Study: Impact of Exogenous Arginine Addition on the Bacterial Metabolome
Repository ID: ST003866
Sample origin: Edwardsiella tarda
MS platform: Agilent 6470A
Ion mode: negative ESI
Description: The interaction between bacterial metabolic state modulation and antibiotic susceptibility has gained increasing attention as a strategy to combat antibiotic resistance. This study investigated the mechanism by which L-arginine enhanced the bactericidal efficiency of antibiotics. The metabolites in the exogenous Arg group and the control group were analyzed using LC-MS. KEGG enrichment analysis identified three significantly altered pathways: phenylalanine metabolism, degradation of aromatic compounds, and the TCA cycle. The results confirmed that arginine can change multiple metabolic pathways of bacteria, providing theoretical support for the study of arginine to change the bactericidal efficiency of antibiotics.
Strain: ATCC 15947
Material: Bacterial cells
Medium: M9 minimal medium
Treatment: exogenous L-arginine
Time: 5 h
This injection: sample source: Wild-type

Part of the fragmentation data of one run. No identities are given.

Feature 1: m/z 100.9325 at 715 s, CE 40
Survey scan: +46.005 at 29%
# mass,Relative intensity
72.894,1
86.000,7
100.932,100

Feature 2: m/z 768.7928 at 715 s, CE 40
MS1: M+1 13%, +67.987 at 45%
# mass,Relative intensity
66.944,5
146.960,35
174.955,100
183.795,5
226.203,6
236.792,6
304.913,44
386.203,6
434.875,21
564.831,27
725.931,6

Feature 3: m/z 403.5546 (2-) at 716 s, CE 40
# mass,Relative intensity
78.958,100
110.975,8
115.919,9
130.943,9
134.046,33
146.960,6
158.924,12
174.955,9
200.880,6
219.953,30
267.233,23
288.936,8
336.030,9
403.553,9

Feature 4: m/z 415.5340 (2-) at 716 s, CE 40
# mass,Relative intensity
78.958,63
120.961,22
146.960,12
148.956,41
154.897,10
164.926,10
174.955,21
219.456,27
222.924,13
250.920,18
278.914,100
284.813,8
284.856,8
347.831,6

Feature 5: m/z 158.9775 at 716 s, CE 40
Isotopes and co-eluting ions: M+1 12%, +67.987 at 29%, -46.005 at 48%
# mass,Relative intensity
70.998,7
86.992,13
99.924,12
102.987,36
114.987,8
115.919,8
127.869,6
130.896,5
130.982,100
131.984,5
158.977,5

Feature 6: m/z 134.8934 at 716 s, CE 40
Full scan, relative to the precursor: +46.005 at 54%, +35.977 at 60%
# mass,Relative intensity
99.924,5
117.917,2
134.894,100

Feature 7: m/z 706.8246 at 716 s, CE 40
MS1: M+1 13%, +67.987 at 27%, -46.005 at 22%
# mass,Relative intensity
146.960,48
164.926,10
174.955,100
224.863,9
304.913,54
434.872,58
502.861,7

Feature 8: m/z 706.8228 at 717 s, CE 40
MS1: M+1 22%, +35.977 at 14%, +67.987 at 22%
# mass,Relative intensity
55.031,6
146.960,41
164.925,8
174.955,100
220.949,31
240.279,6
304.914,47
434.873,58
602.588,7
606.571,7
622.708,7

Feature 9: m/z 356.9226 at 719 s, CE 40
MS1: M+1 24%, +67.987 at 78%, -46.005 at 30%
# mass,Relative intensity
110.974,55
130.983,21
146.960,41
154.898,13
158.891,15
158.977,27
174.955,71
199.852,11
218.156,100
218.177,13
230.904,11
252.881,10
288.936,68

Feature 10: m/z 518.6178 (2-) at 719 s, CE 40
# mass,Relative intensity
78.958,34
110.974,10
134.046,100
146.960,41
174.955,61
190.851,8
211.001,7
218.140,18
218.179,7
248.096,27
304.913,66
320.811,13
450.768,16
518.620,18
